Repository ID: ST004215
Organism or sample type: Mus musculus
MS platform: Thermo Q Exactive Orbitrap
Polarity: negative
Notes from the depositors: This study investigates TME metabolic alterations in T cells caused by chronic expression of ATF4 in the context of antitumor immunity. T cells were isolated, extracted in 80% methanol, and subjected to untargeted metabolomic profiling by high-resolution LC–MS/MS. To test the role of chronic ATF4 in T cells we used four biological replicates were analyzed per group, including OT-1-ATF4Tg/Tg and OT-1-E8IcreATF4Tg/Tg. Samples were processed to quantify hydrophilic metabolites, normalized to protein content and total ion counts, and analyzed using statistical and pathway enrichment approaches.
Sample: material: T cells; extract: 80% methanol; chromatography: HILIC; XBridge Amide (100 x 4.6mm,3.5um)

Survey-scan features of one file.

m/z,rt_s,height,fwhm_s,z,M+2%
131.0600,202,4.3e4,13,-,-
200.1403,202,4.1e4,17,-,-
413.2185,204,3.6e5,8,-,-
283.1470,204,2.0e5,7,-,-
195.1390,204,1.9e5,8,-,-
130.1281,204,1.8e5,17,-,-
475.1610,204,1.3e5,10,-,-
113.0608,204,1.2e5,19,-,-
195.8108,204,1.0e5,13,-,-
353.1976,204,8.4e4,10,-,-
347.2079,204,6.7e4,20,-,-
225.1131,204,6.1e4,63,-,-
112.9993,204,5.5e4,27,-,-
185.0819,206,2.3e5,17,-,-
257.1758,206,1.9e5,7,-,-
305.1607,206,1.7e5,8,-,-
115.0036,206,1.3e5,10,-,-
303.1450,206,1.0e5,10,-,-
363.2027,206,1.0e5,17,-,-
460.1615,206,7.4e4,13,-,-
119.0392,206,7.2e4,22,-,-
199.8050,206,6.3e4,15,-,-
307.2044,206,6.2e4,9,-,-
149.0649,206,4.4e4,27,-,-
267.1116,208,3.0e5,7,-,-
334.1411,208,2.3e5,8,-,-
241.1808,208,2.3e5,12,-,-
311.2228,208,1.7e5,17,-,-
243.1601,208,1.6e5,9,-,-
183.1391,208,1.3e5,22,-,-
545.1111,208,1.3e5,7,-,-
259.1185,208,1.1e5,10,-,-
421.2447,208,1.0e5,15,-,-
269.1087,208,8.5e4,7,-,-
317.1609,208,7.4e4,13,-,-
234.1077,208,7.1e4,65,-,-
158.0459,208,4.6e4,27,-,-
463.1620,208,4.6e4,10,-,-
135.8947,208,4.1e4,13,-,-
159.0663,209,3.7e5,10,-,-
